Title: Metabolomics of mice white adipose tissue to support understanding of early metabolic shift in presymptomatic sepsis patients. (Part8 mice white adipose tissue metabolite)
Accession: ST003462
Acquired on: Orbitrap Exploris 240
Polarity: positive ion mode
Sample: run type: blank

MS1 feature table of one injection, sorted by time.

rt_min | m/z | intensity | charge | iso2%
8.22 | 344.243 | 3.1e5 | - | -
8.22 | 451.353 | 2.9e5 | - | -
8.22 | 358.222 | 2.2e5 | - | -
8.22 | 363.099 | 2.1e5 | - | -
8.22 | 356.186 | 1.9e5 | - | -
8.22 | 193.143 | 7.0e4 | - | -
8.23 | 733.453 | 1.7e5 | - | -
8.23 | 295.189 | 9.2e4 | - | -
8.24 | 163.039 | 4.3e5 | - | -
8.24 | 129.127 | 3.4e5 | - | -
8.24 | 711.942 | 2.0e5 | - | -
8.24 | 217.162 | 1.8e5 | - | -
8.24 | 150.027 | 1.5e5 | - | -
8.24 | 311.221 | 9.7e4 | - | -
8.24 | 199.133 | 8.7e4 | - | -
8.25 | 372.893 | 9.8e4 | - | -
8.25 | 197.117 | 9.3e4 | - | -
8.25 | 499.314 | 8.6e4 | - | -
8.26 | 244.263 | 3.4e5 | - | -
8.26 | 342.170 | 2.6e5 | - | -
8.26 | 343.209 | 2.1e5 | - | -
8.26 | 115.039 | 1.2e5 | - | -
8.26 | 189.978 | 1.1e5 | - | -
8.26 | 299.258 | 1.1e5 | - | -
8.26 | 290.926 | 9.1e4 | - | -
8.26 | 89.085 | 6.6e4 | - | -
8.27 | 337.075 | 3.8e5 | - | -
8.27 | 296.220 | 1.9e5 | - | -
8.27 | 179.143 | 9.8e4 | - | -
8.27 | 520.333 | 7.8e4 | - | -
8.28 | 425.270 | 4.5e5 | - | -
8.28 | 788.479 | 4.4e5 | - | -
8.28 | 832.505 | 3.7e5 | - | -
8.28 | 428.891 | 2.9e5 | - | -
8.28 | 452.870 | 2.6e5 | - | -
8.28 | 290.209 | 2.1e5 | - | -
8.28 | 454.867 | 2.1e5 | - | -
8.30 | 656.401 | 4.3e5 | - | -
8.30 | 612.374 | 3.6e5 | - | -
8.30 | 243.195 | 2.2e5 | - | -
8.30 | 144.066 | 8.6e4 | - | -
8.30 | 521.327 | 8.5e4 | - | -
8.31 | 654.259 | 1.2e5 | - | -
8.31 | 221.190 | 1.0e5 | - | -
8.31 | 733.956 | 1.0e5 | - | -
8.32 | 185.154 | 4.0e5 | - | -
8.32 | 337.271 | 3.6e5 | 1 | -
8.32 | 167.143 | 3.0e5 | - | -
8.32 | 711.440 | 2.4e5 | - | -
8.32 | 315.289 | 1.3e5 | - | -
8.32 | 134.959 | 1.1e5 | - | -
8.33 | 279.195 | 2.7e5 | - | -
8.33 | 149.132 | 2.3e5 | - | -
8.33 | 267.157 | 1.8e5 | - | -
8.34 | 153.127 | 3.5e5 | - | -
8.34 | 244.227 | 1.6e5 | - | -
8.34 | 444.807 | 1.2e5 | - | -
8.34 | 301.141 | 1.2e5 | - | -
8.34 | 699.266 | 8.3e4 | - | -
8.35 | 315.157 | 2.9e5 | - | -
8.35 | 237.185 | 2.3e5 | - | -
8.35 | 265.180 | 2.3e5 | - | -
8.35 | 348.217 | 2.1e5 | - | -
8.35 | 460.780 | 2.0e5 | - | -
8.35 | 203.107 | 1.5e5 | - | -
8.35 | 225.132 | 1.0e5 | - | -
8.35 | 219.138 | 7.6e4 | - | -
8.35 | 267.268 | 7.4e4 | - | -
8.36 | 272.258 | 3.2e5 | - | -
8.36 | 416.756 | 3.2e5 | - | -
8.36 | 277.180 | 2.8e5 | - | -
8.36 | 964.583 | 2.8e5 | - | -
8.36 | 115.039 | 1.8e5 | - | -
8.36 | 512.795 | 1.3e5 | - | -
8.36 | 257.248 | 9.8e4 | - | -
8.37 | 239.128 | 3.1e5 | - | -
8.37 | 394.743 | 2.3e5 | - | -
8.37 | 307.248 | 2.3e5 | - | -
8.37 | 157.086 | 2.0e5 | - | -
8.37 | 438.769 | 1.7e5 | - | -
8.37 | 146.974 | 1.0e5 | - | -
8.37 | 183.138 | 7.6e4 | - | -
8.38 | 436.270 | 4.2e5 | - | -
8.38 | 269.173 | 2.7e5 | - | -
8.38 | 198.185 | 2.4e5 | - | -
8.38 | 698.264 | 2.3e5 | - | -
8.38 | 226.951 | 1.3e5 | - | -
8.38 | 226.141 | 1.3e5 | - | -
8.38 | 725.520 | 1.2e5 | - | -
8.38 | 246.863 | 8.0e4 | - | -
8.39 | 358.222 | 1.6e5 | - | -
8.39 | 376.342 | 6.9e4 | - | -
8.40 | 367.257 | 3.8e5 | - | -
8.40 | 313.237 | 1.2e5 | - | -
8.40 | 236.072 | 1.1e5 | - | -
8.40 | 288.922 | 9.1e4 | - | -
8.40 | 521.328 | 9.1e4 | - | -
8.42 | 247.227 | 1.0e5 | - | -
8.42 | 127.075 | 7.2e4 | - | -
8.42 | 125.032 | 7.0e4 | - | -
8.42 | 285.206 | 6.7e4 | - | -
8.43 | 330.227 | 3.0e5 | - | -
8.43 | 86.060 | 2.8e5 | - | -
8.43 | 296.222 | 1.9e5 | - | -
8.43 | 216.196 | 1.7e5 | - | -
8.43 | 281.117 | 1.5e5 | - | -
8.43 | 104.071 | 1.3e5 | - | -
8.43 | 84.044 | 7.5e4 | - | -
8.44 | 165.091 | 2.8e5 | - | -
8.44 | 298.877 | 1.2e5 | - | -
8.44 | 359.291 | 1.1e5 | - | -
8.44 | 249.206 | 8.2e4 | - | -
8.44 | 311.221 | 7.8e4 | - | -
8.45 | 368.301 | 3.8e5 | - | -
8.45 | 265.180 | 2.1e5 | - | -
8.45 | 315.157 | 1.8e5 | - | -
8.45 | 211.206 | 1.0e5 | - | -
8.45 | 289.179 | 9.7e4 | - | -
8.45 | 726.022 | 9.0e4 | - | -
8.45 | 415.212 | 7.4e4 | - | -
8.45 | 175.148 | 6.1e4 | - | -
8.46 | 115.038 | 1.1e5 | - | -
8.46 | 187.133 | 7.1e4 | - | -
8.47 | 289.194 | 2.6e5 | - | -
8.47 | 234.162 | 1.6e5 | - | -
8.47 | 229.143 | 6.6e4 | - | -
8.47 | 193.144 | 6.5e4 | - | -
8.47 | 189.112 | 6.2e4 | - | -
8.48 | 165.055 | 3.9e5 | - | -
8.48 | 253.143 | 3.3e5 | - | -
8.48 | 197.081 | 2.8e5 | - | -
8.48 | 307.248 | 2.2e5 | - | -
8.48 | 347.162 | 1.2e5 | - | -
8.48 | 235.133 | 1.2e5 | - | -
8.48 | 163.148 | 1.0e5 | - | -
8.48 | 413.266 | 1.0e5 | - | -
8.49 | 253.215 | 1.7e5 | - | -
8.49 | 548.504 | 9.8e4 | - | -
8.49 | 127.112 | 7.1e4 | - | -
8.49 | 136.990 | 6.3e4 | - | -
8.50 | 240.232 | 3.7e5 | - | -
8.50 | 186.185 | 3.6e5 | - | -
8.50 | 293.174 | 1.3e5 | - | -
8.50 | 279.195 | 1.1e5 | - | -
8.50 | 368.425 | 1.1e5 | - | -
8.50 | 503.822 | 8.4e4 | - | -
8.50 | 131.070 | 6.9e4 | - | -
8.51 | 175.112 | 1.5e5 | - | -
8.51 | 298.207 | 1.0e5 | - | -
8.51 | 557.850 | 7.8e4 | - | -
8.51 | 495.224 | 7.6e4 | - | -
8.51 | 468.390 | 7.5e4 | - | -
8.51 | 213.160 | 7.3e4 | - | -
8.51 | 283.226 | 7.1e4 | - | -
8.51 | 438.379 | 7.0e4 | - | -
8.51 | 207.159 | 7.0e4 | - | -
8.53 | 320.243 | 3.8e5 | - | -
8.53 | 315.135 | 3.4e5 | - | -
8.53 | 215.164 | 1.2e5 | - | -
8.53 | 335.219 | 1.1e5 | - | -
8.53 | 103.075 | 1.0e5 | - | -
8.53 | 313.310 | 8.4e4 | - | -
8.53 | 133.101 | 7.8e4 | - | -
8.53 | 241.180 | 7.4e4 | - | -
8.53 | 565.355 | 6.7e4 | - | -
8.53 | 403.233 | 5.8e4 | - | -
8.54 | 367.246 | 1.8e5 | - | -
8.54 | 313.237 | 1.6e5 | - | -
8.54 | 168.919 | 1.1e5 | - | -
8.54 | 309.242 | 8.5e4 | - | -
8.55 | 252.194 | 3.4e5 | - | -
8.55 | 273.206 | 1.4e5 | - | -
8.55 | 327.253 | 1.3e5 | - | -
8.55 | 295.226 | 1.3e5 | - | -
8.55 | 303.217 | 9.3e4 | - | -
8.55 | 99.080 | 9.1e4 | - | -
8.55 | 399.272 | 8.2e4 | - | -
8.55 | 287.149 | 8.0e4 | - | -
8.55 | 267.158 | 6.8e4 | - | -
8.55 | 359.242 | 6.4e4 | - | -
8.56 | 245.100 | 1.8e5 | - | -
8.56 | 382.296 | 1.6e5 | - | -
8.56 | 219.195 | 1.0e5 | - | -
8.56 | 98.079 | 8.2e4 | - | -
8.56 | 215.126 | 6.2e4 | - | -
8.57 | 625.382 | 9.6e4 | - | -
8.57 | 517.779 | 6.5e4 | - | -
8.58 | 559.342 | 1.3e5 | - | -
8.59 | 288.253 | 2.3e5 | - | -
8.59 | 366.865 | 9.9e4 | - | -
8.59 | 87.085 | 8.9e4 | - | -
8.59 | 387.215 | 7.3e4 | - | -
8.59 | 472.781 | 5.3e4 | - | -
8.60 | 258.214 | 6.6e4 | - | -
8.60 | 143.107 | 5.5e4 | - | -
8.61 | 241.216 | 1.9e5 | - | -
8.61 | 282.883 | 9.8e4 | - | -
8.61 | 297.279 | 6.0e4 | - | -
8.61 | 537.536 | 5.9e4 | - | -
8.62 | 231.207 | 3.5e5 | - | -
8.62 | 279.195 | 1.5e5 | - | -
8.62 | 143.070 | 7.4e4 | - | -
8.63 | 704.010 | 1.1e5 | - | -
8.63 | 200.128 | 8.9e4 | - | -
8.63 | 99.044 | 8.9e4 | - | -
8.63 | 272.222 | 8.4e4 | - | -
8.63 | 512.795 | 8.0e4 | - | -
8.63 | 587.366 | 6.3e4 | - | -
8.65 | 247.167 | 1.4e5 | - | -
8.65 | 332.331 | 1.2e5 | - | -
8.65 | 174.962 | 6.0e4 | - | -
8.66 | 255.123 | 1.6e5 | - | -
8.66 | 337.247 | 1.2e5 | - | -
8.66 | 233.190 | 1.2e5 | - | -
8.66 | 341.305 | 9.5e4 | - | -
8.66 | 193.143 | 7.9e4 | - | -
8.66 | 89.071 | 7.4e4 | - | -
8.66 | 331.889 | 6.8e4 | - | -
8.66 | 230.183 | 6.6e4 | - | -
8.67 | 101.060 | 3.0e5 | - | -
8.67 | 316.321 | 2.0e5 | - | -
8.67 | 323.222 | 1.3e5 | - | -
8.67 | 564.359 | 7.3e4 | - | -
8.67 | 89.085 | 7.3e4 | - | -
8.68 | 248.900 | 1.0e5 | - | -
8.68 | 273.185 | 7.9e4 | - | -
8.68 | 153.127 | 7.2e4 | - | -
8.68 | 296.899 | 7.2e4 | - | -
8.68 | 495.224 | 6.8e4 | - | -
8.69 | 337.235 | 4.0e5 | - | -
8.69 | 315.253 | 3.1e5 | - | -
8.69 | 87.084 | 2.1e5 | - | -
8.69 | 685.436 | 1.4e5 | - | -
8.69 | 703.508 | 1.3e5 | - | -
8.69 | 521.328 | 9.6e4 | - | -
8.69 | 423.275 | 5.9e4 | - | -
8.69 | 193.970 | 5.9e4 | - | -
8.69 | 350.947 | 5.6e4 | - | -
8.70 | 382.296 | 4.4e5 | 1 | -
8.70 | 181.159 | 2.1e5 | - | -
8.70 | 244.227 | 1.4e5 | - | -
8.70 | 427.267 | 9.7e4 | - | -
8.70 | 468.389 | 5.4e4 | - | -
8.71 | 565.354 | 1.0e5 | - | -
8.71 | 190.077 | 1.0e5 | - | -
8.71 | 499.314 | 1.0e5 | - | -
8.71 | 125.032 | 6.8e4 | - | -
8.71 | 482.405 | 5.9e4 | - | -
8.71 | 424.363 | 5.7e4 | - | -
8.72 | 221.190 | 1.1e5 | - | -
8.72 | 364.834 | 8.9e4 | - | -
8.72 | 150.113 | 6.7e4 | - | -
8.72 | 369.384 | 6.2e4 | - | -
8.73 | 186.185 | 4.2e5 | - | -
8.73 | 219.174 | 2.7e5 | - | -
8.73 | 123.092 | 1.1e5 | - | -
8.73 | 438.378 | 6.8e4 | - | -
8.73 | 150.027 | 6.4e4 | - | -
8.73 | 326.147 | 6.3e4 | - | -
8.74 | 288.253 | 2.6e5 | - | -
8.74 | 119.085 | 8.9e4 | - | -
8.74 | 520.333 | 8.8e4 | - | -
8.74 | 310.236 | 7.9e4 | - | -
8.74 | 199.126 | 7.1e4 | - | -
8.74 | 103.075 | 6.8e4 | - | -
8.76 | 163.075 | 3.2e5 | - | -
8.76 | 343.154 | 1.2e5 | - | -
8.76 | 109.065 | 8.0e4 | - | -
8.76 | 213.160 | 7.5e4 | - | -
8.76 | 682.490 | 6.4e4 | - | -
8.76 | 537.536 | 5.3e4 | - | -
8.77 | 279.204 | 3.4e5 | - | -
8.77 | 177.127 | 3.4e5 | - | -
8.77 | 98.984 | 3.4e5 | - | -
8.77 | 211.109 | 2.7e5 | - | -
8.77 | 155.047 | 1.9e5 | - | -
8.77 | 193.122 | 1.7e5 | - | -
8.77 | 397.343 | 1.0e5 | - | -
8.77 | 139.075 | 7.6e4 | - | -
8.78 | 258.279 | 1.9e5 | - | -
8.78 | 553.407 | 1.4e5 | - | -
8.78 | 175.112 | 1.1e5 | - | -
8.79 | 159.117 | 1.3e5 | - | -
8.80 | 457.357 | 3.8e5 | - | -
8.80 | 603.213 | 2.6e5 | - | -
8.80 | 281.248 | 2.2e5 | - | -
8.80 | 185.154 | 1.1e5 | - | -
8.80 | 503.822 | 1.1e5 | - | -
8.81 | 412.336 | 3.9e5 | - | -
8.81 | 413.320 | 3.9e5 | - | -
8.81 | 613.169 | 3.7e5 | - | -
8.81 | 513.244 | 3.7e5 | - | -
8.81 | 503.290 | 3.7e5 | - | -
8.81 | 94.180 | 3.5e5 | - | -
8.81 | 107.588 | 3.2e5 | - | -
8.81 | 394.303 | 2.9e5 | - | -
8.81 | 497.272 | 2.7e5 | - | -
8.81 | 427.327 | 2.2e5 | - | -
8.81 | 681.997 | 2.1e5 | - | -
8.81 | 494.263 | 1.8e5 | - | -
8.81 | 499.264 | 1.8e5 | - | -
8.81 | 128.107 | 1.3e5 | - | -
8.81 | 426.322 | 1.2e5 | - | -
8.81 | 535.226 | 1.2e5 | - | -
8.81 | 187.133 | 9.5e4 | - | -
8.82 | 271.238 | 2.7e5 | - | -
8.82 | 144.065 | 1.2e5 | - | -
8.82 | 175.090 | 1.2e5 | - | -
8.82 | 300.290 | 1.1e5 | - | -
8.83 | 445.365 | 3.8e5 | - | -
8.83 | 635.151 | 2.5e5 | - | -
8.83 | 131.070 | 1.1e5 | - | -
8.83 | 136.990 | 1.1e5 | - | -
8.83 | 158.097 | 1.0e5 | - | -
8.84 | 397.237 | 3.5e5 | - | -
8.84 | 357.244 | 2.9e5 | - | -
8.84 | 189.978 | 1.2e5 | - | -
8.84 | 139.112 | 1.0e5 | - | -
8.84 | 183.174 | 8.9e4 | - | -
8.84 | 84.044 | 8.5e4 | - | -
8.84 | 99.080 | 8.1e4 | - | -
8.85 | 380.300 | 2.9e5 | - | -
8.85 | 239.070 | 2.9e5 | - | -
8.85 | 310.201 | 2.6e5 | - | -
8.86 | 351.099 | 2.8e5 | - | -
8.86 | 344.186 | 2.1e5 | - | -
8.86 | 277.237 | 1.6e5 | - | -
8.86 | 372.892 | 9.2e4 | - | -
8.88 | 248.258 | 4.2e5 | - | -
8.88 | 177.091 | 2.1e5 | - | -
8.88 | 318.300 | 1.4e5 | - | -
8.89 | 223.096 | 4.1e5 | - | -
8.89 | 317.115 | 1.2e5 | - | -
8.89 | 97.101 | 7.7e4 | - | -
8.90 | 332.292 | 2.8e5 | - | -
8.90 | 309.119 | 2.5e5 | - | -
8.90 | 326.146 | 1.1e5 | - | -
8.90 | 217.068 | 1.0e5 | - | -
8.90 | 654.259 | 9.1e4 | - | -
8.90 | 699.266 | 8.1e4 | - | -
8.90 | 294.920 | 7.2e4 | - | -
8.91 | 683.294 | 1.6e5 | - | -
8.91 | 115.039 | 1.5e5 | - | -
8.91 | 86.060 | 8.2e4 | - | -
8.91 | 109.065 | 6.5e4 | - | -
8.92 | 378.249 | 2.5e5 | - | -
8.92 | 445.276 | 1.7e5 | - | -
8.92 | 374.327 | 1.4e5 | - | -
8.92 | 185.081 | 1.2e5 | - | -
8.92 | 491.309 | 8.7e4 | - | -
8.92 | 287.149 | 7.6e4 | - | -
8.93 | 203.128 | 4.1e5 | - | -
8.93 | 281.173 | 3.7e5 | - | -
8.93 | 143.070 | 3.1e5 | - | -
8.93 | 111.044 | 1.9e5 | - | -
8.93 | 195.174 | 9.3e4 | - | -
8.93 | 239.200 | 8.4e4 | - | -
8.93 | 121.101 | 7.7e4 | - | -
8.94 | 167.055 | 2.7e5 | - | -
8.94 | 371.101 | 2.3e5 | - | -
8.94 | 298.082 | 2.3e5 | - | -
8.94 | 299.079 | 1.6e5 | - | -
8.94 | 299.062 | 1.5e5 | - | -
8.94 | 139.075 | 8.5e4 | - | -
8.94 | 198.185 | 7.8e4 | - | -
8.94 | 532.711 | 7.8e4 | - | -
8.94 | 291.195 | 7.3e4 | - | -
8.95 | 288.922 | 9.2e4 | - | -
8.95 | 197.154 | 6.7e4 | - | -
8.96 | 325.200 | 9.5e4 | - | -
8.96 | 357.147 | 7.6e4 | - | -
8.96 | 507.793 | 6.1e4 | - | -
8.97 | 317.115 | 3.9e5 | - | -
8.97 | 330.210 | 2.1e5 | - | -
8.97 | 207.174 | 1.7e5 | - | -
8.97 | 226.141 | 1.2e5 | - | -
8.97 | 335.165 | 8.3e4 | - | -
8.98 | 359.291 | 3.2e5 | - | -
8.98 | 324.217 | 1.1e5 | - | -
8.98 | 255.195 | 9.0e4 | - | -
8.98 | 246.862 | 8.6e4 | - | -
8.98 | 512.795 | 7.5e4 | - | -
8.98 | 295.226 | 7.0e4 | - | -
9.00 | 332.331 | 2.8e5 | - | -
9.00 | 221.117 | 8.7e4 | - | -
9.01 | 217.143 | 3.7e5 | - | -
9.01 | 277.237 | 3.2e5 | - | -
9.01 | 281.173 | 2.6e5 | - | -
9.01 | 236.072 | 9.5e4 | - | -
9.01 | 382.301 | 9.3e4 | - | -
9.01 | 332.860 | 9.3e4 | - | -
9.01 | 125.032 | 7.5e4 | - | -
9.01 | 564.359 | 7.4e4 | - | -
9.01 | 522.754 | 6.9e4 | - | -
9.01 | 113.096 | 6.3e4 | - | -
9.02 | 225.132 | 1.0e5 | - | -
9.02 | 258.279 | 9.2e4 | - | -
9.02 | 243.195 | 8.7e4 | - | -
9.02 | 415.211 | 8.3e4 | - | -
9.02 | 183.138 | 8.0e4 | - | -
